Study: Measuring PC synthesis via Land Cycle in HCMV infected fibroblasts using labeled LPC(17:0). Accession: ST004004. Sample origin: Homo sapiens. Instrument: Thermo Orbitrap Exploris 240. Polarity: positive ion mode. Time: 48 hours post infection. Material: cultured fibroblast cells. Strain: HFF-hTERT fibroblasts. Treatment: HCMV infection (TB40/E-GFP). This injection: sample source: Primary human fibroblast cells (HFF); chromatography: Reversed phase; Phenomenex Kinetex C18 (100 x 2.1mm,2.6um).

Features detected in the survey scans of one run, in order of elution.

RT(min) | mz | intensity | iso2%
6.29 | 736.549 | 1.7e5 | -
6.29 | 721.585 | 1.4e5 | -
6.29 | 352.357 | 1.1e5 | -
6.30 | 1181.751 | 6.8e5 | 27
6.30 | 814.559 | 1.4e5 | -
6.30 | 508.369 | 9.3e4 | -
6.31 | 803.523 | 1.8e5 | -
6.31 | 738.609 | 1.6e5 | -
6.31 | 845.524 | 1.3e5 | -
6.31 | 566.418 | 1.2e5 | -
6.31 | 442.301 | 1.2e5 | -
6.31 | 664.534 | 9.8e4 | -
6.33 | 783.515 | 8.6e5 | 15
6.33 | 778.560 | 7.6e5 | 12
6.33 | 761.532 | 4.3e5 | 20
6.33 | 805.497 | 2.8e5 | 19
6.33 | 325.274 | 2.6e5 | -
6.33 | 826.559 | 1.6e5 | -
6.33 | 722.533 | 1.2e5 | -
6.33 | 873.483 | 1.1e5 | -
6.33 | 744.523 | 8.9e4 | -
6.33 | 687.543 | 8.6e4 | -
6.34 | 852.560 | 7.3e5 | 17
6.34 | 840.570 | 2.2e5 | -
6.34 | 576.506 | 2.0e5 | -
6.34 | 879.497 | 1.6e5 | -
6.34 | 788.547 | 1.0e5 | -
6.34 | 831.514 | 1.0e5 | -
6.34 | 819.515 | 8.1e4 | -
6.35 | 857.515 | 5.6e5 | -
6.35 | 835.533 | 3.7e5 | -
6.35 | 1229.774 | 2.9e5 | 24
6.35 | 1251.755 | 2.5e5 | 36
6.35 | 399.347 | 2.2e5 | -
6.35 | 888.559 | 2.0e5 | -
6.35 | 421.330 | 2.0e5 | -
6.35 | 500.467 | 1.6e5 | -
6.35 | 524.405 | 1.2e5 | -
6.35 | 900.560 | 1.1e5 | -
6.35 | 532.918 | 1.1e5 | -
6.35 | 1047.803 | 1.1e5 | -
6.35 | 905.515 | 8.9e4 | -
6.36 | 893.515 | 1.5e5 | -
6.36 | 611.503 | 9.4e4 | -
6.37 | 799.641 | 6.0e5 | 13
6.37 | 575.503 | 5.3e5 | -
6.37 | 721.645 | 3.4e5 | -
6.37 | 788.580 | 2.8e5 | -
6.37 | 341.269 | 2.0e5 | -
6.37 | 483.272 | 1.1e5 | -
6.37 | 796.547 | 9.5e4 | -
6.37 | 566.455 | 9.4e4 | -
6.38 | 876.560 | 5.3e5 | -
6.38 | 399.178 | 4.4e5 | -
6.38 | 800.580 | 3.6e5 | -
6.38 | 881.514 | 3.3e5 | -
6.38 | 804.610 | 2.3e5 | 19
6.38 | 599.503 | 2.1e5 | -
6.38 | 743.522 | 1.4e5 | -
6.38 | 864.576 | 1.3e5 | -
6.38 | 715.511 | 1.2e5 | -
6.38 | 903.497 | 8.7e4 | -
6.39 | 502.410 | 7.7e5 | -
6.39 | 697.526 | 7.1e5 | 8
6.39 | 587.507 | 3.2e5 | -
6.39 | 1090.667 | 3.0e5 | -
6.39 | 1258.799 | 2.1e5 | -
6.39 | 1006.666 | 1.4e5 | -
6.39 | 778.677 | 1.3e5 | -
6.39 | 796.652 | 1.3e5 | -
6.39 | 592.470 | 1.3e5 | -
6.39 | 1114.647 | 1.2e5 | -
6.39 | 1108.630 | 9.6e4 | -
6.39 | 755.521 | 9.4e4 | -
6.39 | 1068.687 | 9.3e4 | -
6.39 | 1125.799 | 8.7e4 | -
6.39 | 862.653 | 8.6e4 | -
6.40 | 1241.773 | 7.7e5 | 22
6.40 | 771.515 | 7.2e5 | -
6.40 | 1263.755 | 7.0e5 | 32
6.40 | 766.560 | 6.8e5 | 13
6.40 | 749.531 | 5.1e5 | -
6.40 | 1183.767 | 3.4e5 | 31
6.40 | 1072.657 | 2.8e5 | 34
6.40 | 572.489 | 2.6e5 | -
6.40 | 1205.749 | 2.2e5 | 38
6.40 | 313.274 | 2.1e5 | -
6.40 | 1041.705 | 2.1e5 | -
6.40 | 793.497 | 2.1e5 | -
6.40 | 793.611 | 1.8e5 | -
6.40 | 850.653 | 1.4e5 | -
6.40 | 1062.633 | 1.0e5 | -
6.40 | 517.446 | 9.2e4 | -
6.40 | 1134.674 | 8.8e4 | -
6.40 | 544.457 | 8.5e4 | -
6.41 | 608.465 | 2.7e5 | -
6.41 | 373.368 | 2.0e5 | -
6.41 | 780.539 | 1.8e5 | -
6.41 | 765.514 | 1.3e5 | -
6.41 | 502.393 | 1.1e5 | -
